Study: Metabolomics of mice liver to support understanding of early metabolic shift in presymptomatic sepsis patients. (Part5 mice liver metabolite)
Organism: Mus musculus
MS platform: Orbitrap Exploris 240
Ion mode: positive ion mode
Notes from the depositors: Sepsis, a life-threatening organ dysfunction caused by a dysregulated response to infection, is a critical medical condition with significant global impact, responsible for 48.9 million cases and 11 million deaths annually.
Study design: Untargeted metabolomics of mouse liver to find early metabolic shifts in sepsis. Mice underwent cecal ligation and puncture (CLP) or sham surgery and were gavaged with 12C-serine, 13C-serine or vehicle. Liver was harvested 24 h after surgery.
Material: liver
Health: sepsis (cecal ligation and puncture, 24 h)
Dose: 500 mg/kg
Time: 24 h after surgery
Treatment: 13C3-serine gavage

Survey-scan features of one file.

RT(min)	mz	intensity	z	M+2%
0.02	73.065	5.1e6	-	-
0.33	117.959	2.2e6	1	10
0.91	203.223	9.1e7	1	-
0.91	129.139	9.5e6	1	-
0.91	303.148	2.7e6	1	108
0.95	146.165	3.8e7	1	-
0.95	72.081	2.4e6	1	-
1.01	119.019	2.7e6	1	14
1.01	84.960	2.4e6	-	-
1.06	133.097	6.6e6	1	-
1.06	116.071	5.7e6	1	-
1.06	115.087	2.2e6	1	-
1.07	147.113	9.1e6	1	-
1.07	169.095	4.7e6	-	-
1.07	191.077	4.4e6	-	-
1.07	130.086	3.8e6	1	-
1.07	298.187	2.1e6	1	-
1.08	122.925	6.4e6	-	-
1.08	207.051	6.0e6	-	-
1.08	180.904	4.4e6	-	-
1.08	196.878	4.3e6	-	-
1.08	223.025	4.0e6	1	-
1.08	242.925	2.9e6	-	-
1.11	106.050	4.4e6	1	-
1.11	218.150	2.9e6	1	-
1.11	170.092	2.7e6	-	-
1.12	126.022	5.2e7	1	4
1.12	156.077	3.6e7	1	-
1.12	110.071	9.0e6	1	-
1.12	189.160	5.4e6	1	-
1.12	251.037	4.3e6	-	-
1.12	134.045	3.5e6	1	-
1.13	184.073	2.7e8	1	1
1.13	113.000	4.9e6	-	-
1.15	367.139	4.3e6	1	-
1.16	90.055	1.3e7	1	-
1.16	272.089	3.7e6	1	-
1.18	147.076	1.9e7	1	-
1.18	130.050	1.2e7	1	-
1.20	120.102	2.2e8	1	-
1.20	102.091	1.4e7	1	-
1.20	175.119	1.4e7	1	-
1.20	121.105	1.3e7	1	-
1.21	258.110	1.0e8	1	2
1.21	192.123	5.9e6	1	-
1.22	148.060	1.4e7	1	-
1.22	198.124	7.1e6	1	-
1.22	170.092	4.5e6	1	-
1.22	198.097	3.0e6	1	-
1.24	203.053	2.8e6	1	-
1.24	160.097	2.1e6	-	-
1.27	118.086	2.6e8	1	-
1.27	104.107	1.9e8	1	-
1.28	235.165	2.6e7	1	-
1.28	221.186	2.1e7	1	-
1.28	119.090	1.6e7	1	-
1.28	237.181	2.9e6	1	-
1.30	166.053	3.4e6	1	-
1.31	246.156	1.2e7	1	-
1.31	120.102	4.3e6	-	-
1.31	173.042	2.2e6	1	-
1.32	244.079	2.9e6	1	-
1.33	246.181	2.9e7	1	-
1.33	204.087	5.1e6	1	-
1.33	113.000	2.7e6	-	-
1.33	187.037	2.6e6	-	-
1.33	218.113	2.6e6	1	-
1.36	104.071	1.4e7	1	-
1.36	87.044	7.5e6	-	-
1.36	86.060	4.0e6	1	-
1.38	171.169	2.3e8	1	1
1.38	170.163	3.1e6	-	-
1.39	162.112	5.4e8	1	1
1.39	103.039	1.1e7	1	-
1.39	323.218	3.6e6	-	-
1.39	102.091	2.9e6	1	-
1.39	202.078	2.3e6	1	-
1.39	332.274	2.0e6	-	-
1.43	120.102	3.1e6	-	-
1.46	116.071	1.3e8	1	-
1.46	70.065	2.3e7	1	-
1.46	162.076	1.2e7	1	-
1.46	117.074	7.3e6	1	-
1.46	337.161	3.7e6	1	4
1.46	144.066	3.2e6	1	-
1.48	137.071	2.0e6	1	-
1.51	204.087	3.7e6	1	2
1.51	138.055	3.4e6	1	-
1.51	186.076	3.0e6	1	-
1.51	244.079	2.7e6	1	-
1.52	120.102	2.3e6	-	-
1.53	114.066	3.4e6	-	-
1.54	132.077	6.0e7	1	2
1.54	427.095	8.0e6	1	14
1.54	118.086	6.9e6	-	-
1.54	146.118	6.9e6	1	-
1.54	189.135	4.2e6	1	-
1.54	162.076	3.5e6	1	-
1.54	144.102	3.1e6	-	-
1.54	133.080	2.7e6	1	-
1.54	90.055	2.6e6	1	-
1.55	246.181	4.2e6	1	-
1.55	191.103	2.2e6	1	-
1.58	134.118	2.5e7	1	-
1.60	230.096	2.9e7	1	4
1.60	186.106	2.8e6	1	4
1.63	161.092	2.7e6	1	-
1.75	203.150	3.5e7	1	-
1.82	72.081	2.3e7	1	-
1.82	118.086	2.2e7	1	-
1.82	80.049	1.6e7	1	-
1.82	160.133	8.6e6	1	-
1.87	265.112	1.8e7	1	4
1.87	122.071	3.3e6	-	-
1.88	198.209	3.2e6	2	-
1.90	224.128	7.8e6	1	1
1.90	205.118	2.2e6	1	-
1.90	246.156	2.2e6	1	-
1.91	80.049	7.2e6	-	-
1.91	274.187	6.8e6	1	-
1.93	162.076	1.5e7	1	-
1.93	116.071	3.3e6	1	-
1.93	130.050	3.3e6	1	-
2.07	162.076	2.1e6	1	-
2.16	160.133	4.3e7	1	-
2.16	246.145	3.3e6	1	1
2.20	219.134	2.8e6	1	1
2.33	150.058	1.1e7	1	5
2.33	133.032	3.3e6	1	4
2.33	104.053	2.2e6	1	5
2.40	274.187	2.1e6	1	-
2.46	204.123	4.0e7	1	1
2.62	130.050	9.9e6	1	1
2.65	172.097	7.1e6	1	1
2.65	114.055	3.4e6	1	-
2.81	146.092	3.5e6	1	-
3.02	247.129	2.2e6	1	1
3.06	189.123	3.2e6	1	1
3.81	132.102	8.1e6	1	-
4.01	142.165	8.9e6	1	1
4.01	96.159	4.6e6	1	-
4.16	132.102	3.3e7	1	-
4.16	86.096	2.4e7	1	-
4.16	133.105	2.2e6	1	-
4.22	222.112	2.3e6	1	-
4.23	219.134	2.5e6	1	-
4.27	137.046	4.5e7	1	3
4.27	159.028	3.5e6	1	2
4.28	80.050	2.4e6	1	-
4.29	224.128	1.9e7	1	1
4.29	288.203	3.4e6	1	-
4.38	112.051	6.0e6	1	-
4.38	219.134	4.7e6	1	2
4.39	182.081	1.3e7	1	-
4.39	165.055	5.3e6	1	-
4.39	136.076	2.4e6	1	-
4.42	288.203	1.4e7	1	1
4.42	338.182	4.8e6	1	-
4.45	221.095	2.6e6	1	5
4.46	204.087	2.8e6	1	-
4.49	260.197	2.1e6	1	-
4.50	213.123	1.8e7	1	1
4.50	307.083	1.5e7	2	-
4.50	613.159	1.1e7	1	31
4.50	308.087	4.1e6	2	-
4.50	279.101	2.9e6	-	-
4.51	306.155	3.9e7	1	2
4.51	202.180	2.3e7	1	-
4.51	292.685	2.1e6	2	-
4.52	261.144	2.3e7	-	-
4.52	377.196	5.1e6	1	-
4.52	371.113	3.1e6	1	-
4.52	282.120	3.0e6	1	3
4.54	262.153	1.5e7	2	-
4.54	523.298	5.1e6	1	6
4.54	247.129	3.4e6	1	-
4.54	248.149	3.1e6	1	-
4.55	153.041	6.8e6	1	3
4.56	397.219	6.3e6	1	-
4.58	260.160	5.8e6	1	-
4.58	175.108	3.3e6	1	-
4.59	310.140	2.6e6	1	-
4.60	113.035	1.6e7	1	1
4.60	267.059	1.5e7	1	2
4.60	171.149	9.6e6	1	-
4.60	245.077	6.2e6	1	-
4.60	233.150	6.0e6	1	-
4.60	306.155	5.5e6	1	2
4.61	221.095	2.9e6	1	-
4.62	350.181	1.0e7	1	3
4.64	247.129	2.9e6	1	-
4.65	338.182	3.0e6	1	-
4.66	260.160	1.2e7	1	-
4.71	123.055	1.8e8	1	-
4.74	233.150	9.3e6	1	-
4.75	194.118	7.0e6	1	1
4.77	218.139	5.0e7	1	1
4.81	288.203	8.2e6	1	1
4.82	408.711	2.5e6	2	-
4.83	276.144	3.0e7	1	1
